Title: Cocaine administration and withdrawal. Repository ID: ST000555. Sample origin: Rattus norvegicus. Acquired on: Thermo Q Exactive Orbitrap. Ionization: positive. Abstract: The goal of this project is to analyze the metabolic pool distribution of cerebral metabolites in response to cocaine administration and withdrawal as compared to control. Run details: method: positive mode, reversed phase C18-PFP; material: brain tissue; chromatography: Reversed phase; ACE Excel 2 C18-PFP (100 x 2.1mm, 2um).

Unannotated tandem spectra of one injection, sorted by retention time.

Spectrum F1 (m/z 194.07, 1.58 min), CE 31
152.10  1.000

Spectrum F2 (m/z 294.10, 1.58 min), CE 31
276.15  1.000

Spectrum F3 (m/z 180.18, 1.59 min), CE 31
110.06  0.233
132.06  0.046
133.12  0.313
134.18  0.396
135.08  0.372
136.22  0.052
137.13  1.000
138.20  0.402
148.08  0.047
149.08  0.040
150.85  0.090
152.07  0.087
161.26  0.114
162.20  0.491
163.12  0.806
164.13  0.042
165.14  0.114
180.09  0.725

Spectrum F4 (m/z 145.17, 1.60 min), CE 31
85.14  1.000
86.11  0.061
99.17  0.023
103.16  0.043
127.06  0.450

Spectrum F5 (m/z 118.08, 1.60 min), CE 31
72.17  1.000

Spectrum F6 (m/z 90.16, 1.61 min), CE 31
60.83  0.124
61.98  0.845
72.03  1.000
73.20  0.061
90.19  0.038

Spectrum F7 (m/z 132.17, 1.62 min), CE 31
86.24  1.000

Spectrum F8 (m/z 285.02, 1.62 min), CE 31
153.17  1.000

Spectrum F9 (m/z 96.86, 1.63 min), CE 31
55.09  0.291
67.20  0.045
68.18  0.220
69.13  1.000
79.10  0.592
97.14  0.176

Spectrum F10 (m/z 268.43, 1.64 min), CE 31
84.19  0.048
129.16  0.073
147.24  0.039
183.15  0.025
201.21  0.090
223.33  1.000
224.34  0.027
229.07  0.232
230.06  0.027
239.27  0.030
241.18  0.036
249.17  0.025
250.16  0.052
251.21  0.054
252.22  0.030
259.16  0.032
260.23  0.074
262.30  0.066

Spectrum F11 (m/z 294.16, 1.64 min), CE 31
210.17  0.064
276.17  1.000

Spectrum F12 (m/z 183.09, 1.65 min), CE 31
126.06  0.057
134.08  0.039
135.09  0.064
136.10  0.038
152.15  0.020
155.07  1.000
156.15  0.070
164.10  0.031
165.07  0.063
166.12  0.030
183.09  0.024

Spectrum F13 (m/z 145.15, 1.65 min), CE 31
85.12  1.000
86.18  0.071
98.06  0.075
99.14  0.028
103.19  0.047
127.08  0.481

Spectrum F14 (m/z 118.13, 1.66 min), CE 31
72.12  1.000

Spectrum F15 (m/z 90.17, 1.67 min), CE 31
61.02  0.190
61.98  0.752
72.15  1.000
73.18  0.078
90.06  0.101

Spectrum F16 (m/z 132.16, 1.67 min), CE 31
86.16  1.000

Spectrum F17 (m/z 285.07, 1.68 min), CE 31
153.05  1.000

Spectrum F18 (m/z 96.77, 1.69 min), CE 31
55.09  0.292
63.17  0.109
67.00  0.081
69.18  1.000
79.20  0.834
80.03  0.025
97.02  0.256

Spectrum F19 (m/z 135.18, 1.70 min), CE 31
89.26  1.000

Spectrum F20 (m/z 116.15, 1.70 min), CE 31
70.10  1.000
84.13  0.047
87.06  0.029
97.02  0.026
98.13  0.021

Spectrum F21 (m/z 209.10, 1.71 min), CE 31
192.16  1.000

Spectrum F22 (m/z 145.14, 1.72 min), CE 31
85.11  1.000
86.17  0.061
99.07  0.026
103.14  0.049
126.47  0.044
127.10  0.458

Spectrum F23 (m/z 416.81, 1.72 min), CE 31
146.10  0.020
192.13  0.238
209.06  1.000
399.20  0.023
400.20  0.023

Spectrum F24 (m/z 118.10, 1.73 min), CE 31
72.14  1.000

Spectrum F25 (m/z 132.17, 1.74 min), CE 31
86.12  1.000

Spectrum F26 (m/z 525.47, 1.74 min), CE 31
157.21  0.052
185.04  0.111
314.16  0.042
406.43  0.030
415.26  0.148
416.11  0.037
424.39  0.101
433.28  0.214
434.38  0.021
484.24  0.028
490.02  0.028
502.24  0.040
507.56  0.197
516.46  1.000
517.53  0.049

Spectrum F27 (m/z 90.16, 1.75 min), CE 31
60.15  0.063
61.37  0.386
62.12  0.580
72.00  1.000
73.05  0.052
90.42  0.022

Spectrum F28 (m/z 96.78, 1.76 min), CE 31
55.15  0.372
56.25  0.061
67.34  0.082
69.25  0.912
79.13  1.000
81.03  0.044
87.21  0.083

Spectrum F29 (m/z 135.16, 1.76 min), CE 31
89.25  1.000

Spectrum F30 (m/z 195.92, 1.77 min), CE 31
70.13  0.035
89.15  0.155
133.11  0.144
137.15  0.130
138.17  0.241
149.10  0.305
150.10  0.039
151.06  0.051
154.09  0.514
163.93  0.765
177.19  0.141
178.07  1.000
179.07  0.132

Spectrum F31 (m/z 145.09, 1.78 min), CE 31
85.17  1.000
86.10  0.044
103.12  0.027
127.08  0.310

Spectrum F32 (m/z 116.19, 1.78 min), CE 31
70.09  1.000
84.16  0.073
97.06  0.022
98.07  0.023

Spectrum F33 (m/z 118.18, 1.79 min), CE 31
72.21  1.000

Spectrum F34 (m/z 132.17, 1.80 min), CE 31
86.16  1.000

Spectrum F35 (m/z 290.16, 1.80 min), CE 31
171.08  0.030
272.09  1.000

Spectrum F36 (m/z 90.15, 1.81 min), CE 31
60.62  0.039
61.90  0.884
72.14  1.000
73.17  0.096

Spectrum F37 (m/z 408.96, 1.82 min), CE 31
129.19  0.056
147.09  0.036
197.23  0.065
215.12  0.718
216.20  0.070
243.07  1.000
244.24  0.108
260.26  0.058
278.72  0.027
315.27  0.033
343.47  0.149
352.42  0.071
372.11  0.082
381.92  0.081
390.88  0.326
391.91  0.049
399.78  0.248
400.43  0.135

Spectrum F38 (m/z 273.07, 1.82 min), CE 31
84.22  0.037
86.13  0.250
129.21  0.084
130.18  0.024
147.17  0.048
215.10  0.094
223.29  1.000
224.30  0.024
241.07  0.025
242.46  0.033
243.10  0.223
244.06  0.025
260.29  0.083
261.38  0.029
266.99  0.050

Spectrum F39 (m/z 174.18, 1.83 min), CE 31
126.52  0.029
127.20  0.284
128.17  1.000
129.14  0.041
156.11  0.023
157.12  0.048

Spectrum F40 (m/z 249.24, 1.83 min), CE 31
81.09  0.129
85.08  0.226
95.13  0.176
109.27  0.058
113.12  0.239
119.10  0.057
121.28  0.068
122.16  0.160
137.14  1.000
138.26  0.102
176.10  0.056
178.17  0.360
179.16  0.100
193.24  0.058
221.21  0.170
223.23  0.055
231.04  0.052
249.26  0.243

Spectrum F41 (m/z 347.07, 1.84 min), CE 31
128.20  0.047
174.30  1.000

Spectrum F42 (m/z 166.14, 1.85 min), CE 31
120.11  1.000
149.07  0.029

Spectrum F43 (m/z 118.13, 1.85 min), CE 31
72.11  1.000

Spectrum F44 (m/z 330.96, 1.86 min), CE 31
120.14  0.048
166.10  1.000

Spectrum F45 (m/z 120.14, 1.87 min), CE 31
72.29  0.222
73.22  0.364
74.14  0.213
91.24  0.051
93.09  0.792
94.24  0.074
101.29  0.047
102.14  0.176
103.20  0.394
104.04  0.049
111.75  0.022
120.21  1.000

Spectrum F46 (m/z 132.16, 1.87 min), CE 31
86.13  1.000
103.07  0.049
104.13  0.029

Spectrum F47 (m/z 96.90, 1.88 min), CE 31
55.10  0.262
69.09  1.000

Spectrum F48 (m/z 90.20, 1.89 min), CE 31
58.10  0.021
60.36  0.079
61.40  0.430
62.13  0.654
72.07  1.000
73.17  0.047
90.28  0.043

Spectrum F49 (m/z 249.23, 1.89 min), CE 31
72.14  0.057
81.11  0.147
85.23  0.202
95.15  0.190
109.21  0.055
113.18  0.209
121.14  0.048
122.14  0.207
137.14  1.000
138.17  0.107
148.10  0.041
153.21  0.049
176.22  0.061
178.18  0.384
179.21  0.113
221.18  0.164
222.23  0.043
249.22  0.250

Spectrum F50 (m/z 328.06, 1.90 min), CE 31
310.16  1.000

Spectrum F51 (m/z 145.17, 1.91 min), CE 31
85.11  1.000
86.15  0.067
99.16  0.025
103.13  0.043
127.06  0.445

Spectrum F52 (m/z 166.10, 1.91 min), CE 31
120.10  1.000
149.12  0.042

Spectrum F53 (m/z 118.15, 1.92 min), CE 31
72.15  1.000

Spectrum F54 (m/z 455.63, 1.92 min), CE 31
156.17  0.218
157.11  0.417
185.14  1.000
265.15  0.404
271.38  0.286
280.17  0.203
293.17  0.219
337.62  0.240
374.42  0.233
409.47  0.174
412.55  0.136
421.09  0.160
436.24  0.163
437.10  0.782
438.36  0.132
442.20  0.454
445.80  0.478
446.58  0.179

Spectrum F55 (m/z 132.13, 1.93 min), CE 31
86.11  1.000

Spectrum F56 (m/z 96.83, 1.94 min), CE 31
55.21  0.864
68.20  0.050
69.17  0.883
79.14  1.000

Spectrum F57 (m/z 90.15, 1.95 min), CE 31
59.76  0.044
61.31  0.451
62.09  0.613
72.08  1.000
73.15  0.116
90.04  0.031

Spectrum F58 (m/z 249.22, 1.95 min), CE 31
72.11  0.051
81.10  0.133
85.13  0.226
95.21  0.186
109.17  0.064
113.07  0.233
121.08  0.057
122.13  0.205
137.14  1.000
138.23  0.122
153.08  0.045
161.19  0.039
176.16  0.075
178.15  0.465
179.19  0.108
193.22  0.042
221.17  0.150
249.24  0.267

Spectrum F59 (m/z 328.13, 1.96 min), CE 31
310.14  1.000

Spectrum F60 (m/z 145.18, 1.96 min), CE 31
85.14  1.000
86.12  0.060
99.17  0.027
103.09  0.055
127.07  0.458
